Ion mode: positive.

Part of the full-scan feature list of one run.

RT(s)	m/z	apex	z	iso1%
382	509.286	8.9e3	1	25
382	488.583	7.1e3	-	-
382	516.379	7.0e3	-	-
382	256.954	3.0e3	-	-
382	255.140	2.8e3	2	27
382	546.363	2.4e3	-	-
382	101.953	2.1e3	-	-
382	493.540	1.8e3	-	-
382	229.942	1.7e3	-	-
383	472.358	1.1e4	1	24
383	465.259	7.3e3	1	22
383	437.203	5.8e3	1	18
383	257.975	3.0e3	-	-
383	573.299	2.5e3	1	27
383	517.394	1.9e3	-	-
383	271.154	9.0e3	1	18
383	356.279	5.7e3	-	-
383	384.286	5.4e3	-	-
383	315.180	4.7e3	-	-
383	449.501	3.7e3	-	-
383	255.144	2.6e3	2	30
383	429.336	1.8e3	-	-
383	239.966	9.0e3	-	-
383	405.464	7.3e3	-	-
383	377.209	4.0e3	1	26
383	227.127	3.1e3	-	-
383	502.337	2.1e3	1	33
383	429.344	1.9e3	-	-
383	249.918	1.8e3	-	-
383	218.911	1.6e3	-	-
384	121.065	2.5e3	-	-
384	229.139	2.9e3	-	-
384	529.275	1.8e3	-	-
384	435.308	6.0e3	2	52
384	463.264	2.6e3	1	29
384	341.267	2.1e3	-	-
385	422.324	8.2e3	1	21
385	266.935	2.0e3	-	-
385	216.083	1.6e3	-	-
386	788.621	3.8e3	-	-
386	286.310	2.4e3	-	-
386	249.915	1.7e3	-	-
386	316.229	5.1e3	-	-
386	233.077	1.6e3	-	-
386	606.557	1.9e3	-	-
386	111.009	1.6e3	-	-
387	272.933	6.6e3	-	-
387	475.216	2.6e3	-	-
387	359.244	1.7e3	-	-
387	372.268	1.7e3	-	-
387	216.086	1.7e3	-	-
387	240.965	1.7e3	-	-
387	259.631	3.7e3	2	23
387	502.289	3.6e3	-	-
387	475.210	2.6e3	-	-
387	413.271	2.6e3	-	-
387	518.252	2.6e3	-	-
387	245.920	1.6e3	-	-
387	335.125	3.7e3	1	23
387	462.297	2.2e3	-	-
387	238.943	1.5e3	-	-
388	440.313	3.4e3	1	30
388	470.385	1.7e3	-	-
388	725.551	1.6e3	-	-
388	284.330	5.5e3	1	22
388	475.412	3.9e3	-	-
388	322.633	3.9e3	2	35
388	258.130	1.7e3	-	-
388	623.298	1.6e3	1	48
389	606.307	6.5e3	1	30
389	524.298	5.9e3	1	28
389	165.988	4.3e3	-	-
389	504.343	3.5e3	-	-
389	229.142	3.3e3	-	-
389	289.658	2.3e3	-	-
389	433.202	1.7e3	-	-
389	407.263	1.6e3	-	-
389	229.945	1.5e3	-	-
389	460.276	4.2e3	1	27
389	238.627	3.6e3	-	-
389	476.243	2.8e3	-	-
389	260.658	3.3e3	-	-
389	783.561	1.9e3	-	-
390	516.384	1.8e3	-	-
390	229.139	3.4e3	-	-
390	167.549	2.4e3	-	-
390	316.066	1.7e3	-	-
390	530.322	1.6e3	-	-
390	259.648	2.3e3	2	37
390	510.309	1.7e3	-	-
390	490.367	1.6e3	-	-
390	502.332	1.6e3	-	-
391	321.212	7.8e3	-	-
391	338.342	6.4e3	-	-
391	280.099	6.3e3	-	-
391	77.038	2.3e3	-	-
391	448.340	9.2e3	-	-
391	476.374	4.6e3	1	32
391	400.304	4.2e3	1	30
391	788.621	4.1e3	-	-
